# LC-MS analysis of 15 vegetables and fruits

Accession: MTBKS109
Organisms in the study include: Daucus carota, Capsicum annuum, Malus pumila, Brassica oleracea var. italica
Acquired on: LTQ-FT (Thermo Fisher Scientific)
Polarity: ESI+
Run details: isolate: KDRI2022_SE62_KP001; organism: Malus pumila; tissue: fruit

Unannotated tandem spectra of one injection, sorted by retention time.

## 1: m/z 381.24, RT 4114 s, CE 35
mz:179.05 rel_int:21
mz:195.17 rel_int:29
mz:209.21 rel_int:30
mz:237.17 rel_int:30
mz:267.15 rel_int:35
mz:279.16 rel_int:30
mz:281.03 rel_int:34
mz:289.94 rel_int:25
mz:290.67 rel_int:28
mz:293.16 rel_int:56
mz:321.08 rel_int:34
mz:323.18 rel_int:65
mz:335.08 rel_int:22
mz:337.10 rel_int:37
mz:337.81 rel_int:21
mz:353.16 rel_int:28
mz:362.26 rel_int:53
mz:363.23 rel_int:999

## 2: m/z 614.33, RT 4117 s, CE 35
mz:307.53 rel_int:270
mz:327.21 rel_int:148
mz:351.82 rel_int:175
mz:400.25 rel_int:291
mz:407.15 rel_int:115
mz:410.28 rel_int:120
mz:458.38 rel_int:113
mz:476.41 rel_int:117
mz:506.72 rel_int:120
mz:515.66 rel_int:216
mz:528.46 rel_int:257
mz:542.45 rel_int:310
mz:554.17 rel_int:164
mz:570.23 rel_int:107
mz:577.67 rel_int:184
mz:583.93 rel_int:150
mz:590.31 rel_int:495
mz:596.42 rel_int:999

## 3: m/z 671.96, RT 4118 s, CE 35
mz:191.23 rel_int:210
mz:381.41 rel_int:490
mz:393.28 rel_int:251
mz:471.16 rel_int:207
mz:513.12 rel_int:316
mz:527.35 rel_int:235
mz:541.66 rel_int:227
mz:551.36 rel_int:267
mz:555.46 rel_int:227
mz:567.47 rel_int:999
mz:581.75 rel_int:231
mz:583.33 rel_int:219
mz:613.28 rel_int:374
mz:617.48 rel_int:279
mz:635.60 rel_int:221
mz:647.76 rel_int:285
mz:651.50 rel_int:407
mz:653.19 rel_int:733

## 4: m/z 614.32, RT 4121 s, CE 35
mz:261.22 rel_int:458
mz:298.58 rel_int:577
mz:352.14 rel_int:437
mz:524.37 rel_int:936
mz:529.98 rel_int:737
mz:540.61 rel_int:684
mz:556.53 rel_int:664
mz:560.28 rel_int:767
mz:578.36 rel_int:536
mz:579.29 rel_int:483
mz:588.94 rel_int:999
mz:591.02 rel_int:490
mz:591.77 rel_int:800
mz:595.03 rel_int:875
mz:596.56 rel_int:675
mz:597.71 rel_int:847
mz:602.75 rel_int:954
mz:604.79 rel_int:664

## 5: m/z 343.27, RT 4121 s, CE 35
mz:307.14 rel_int:34
mz:325.24 rel_int:999

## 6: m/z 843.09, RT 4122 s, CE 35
mz:264.30 rel_int:464
mz:303.01 rel_int:352
mz:307.14 rel_int:693
mz:481.81 rel_int:291
mz:504.28 rel_int:593
mz:512.14 rel_int:386
mz:573.49 rel_int:417
mz:683.63 rel_int:732
mz:694.48 rel_int:954
mz:696.53 rel_int:629
mz:711.33 rel_int:320
mz:739.41 rel_int:424
mz:768.96 rel_int:721
mz:780.74 rel_int:448
mz:787.95 rel_int:410
mz:809.29 rel_int:315
mz:823.39 rel_int:949
mz:825.45 rel_int:999

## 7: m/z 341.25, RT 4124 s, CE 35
mz:307.21 rel_int:39
mz:325.22 rel_int:999

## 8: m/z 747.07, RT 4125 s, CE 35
mz:285.23 rel_int:208
mz:353.51 rel_int:326
mz:389.15 rel_int:224
mz:453.23 rel_int:218
mz:488.97 rel_int:240
mz:597.15 rel_int:487
mz:613.29 rel_int:229
mz:627.58 rel_int:247
mz:656.39 rel_int:305
mz:669.19 rel_int:206
mz:686.92 rel_int:206
mz:700.63 rel_int:365
mz:708.50 rel_int:285
mz:710.16 rel_int:501
mz:726.67 rel_int:247
mz:729.25 rel_int:401
mz:734.60 rel_int:999
mz:736.14 rel_int:308

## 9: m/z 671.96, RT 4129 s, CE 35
mz:255.20 rel_int:273
mz:265.06 rel_int:604
mz:311.28 rel_int:336
mz:338.31 rel_int:255
mz:349.33 rel_int:343
mz:365.17 rel_int:419
mz:386.28 rel_int:214
mz:409.96 rel_int:299
mz:483.13 rel_int:760
mz:487.49 rel_int:210
mz:583.00 rel_int:317
mz:613.25 rel_int:298
mz:619.22 rel_int:213
mz:634.90 rel_int:220
mz:636.40 rel_int:734
mz:651.29 rel_int:293
mz:653.12 rel_int:999
mz:654.14 rel_int:827

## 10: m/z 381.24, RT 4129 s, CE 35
mz:263.31 rel_int:23
mz:267.16 rel_int:25
mz:290.54 rel_int:92
mz:293.24 rel_int:37
mz:307.19 rel_int:21
mz:308.48 rel_int:24
mz:323.24 rel_int:43
mz:345.24 rel_int:22
mz:363.27 rel_int:999

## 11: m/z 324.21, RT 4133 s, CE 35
mz:212.13 rel_int:31
mz:268.14 rel_int:999

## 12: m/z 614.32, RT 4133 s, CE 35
mz:247.17 rel_int:290
mz:267.24 rel_int:241
mz:268.49 rel_int:473
mz:305.44 rel_int:308
mz:307.51 rel_int:351
mz:365.60 rel_int:300
mz:403.90 rel_int:336
mz:472.59 rel_int:549
mz:510.64 rel_int:257
mz:540.37 rel_int:489
mz:549.66 rel_int:260
mz:554.16 rel_int:298
mz:557.43 rel_int:308
mz:567.96 rel_int:638
mz:576.18 rel_int:241
mz:578.29 rel_int:999
mz:587.05 rel_int:338
mz:597.45 rel_int:257
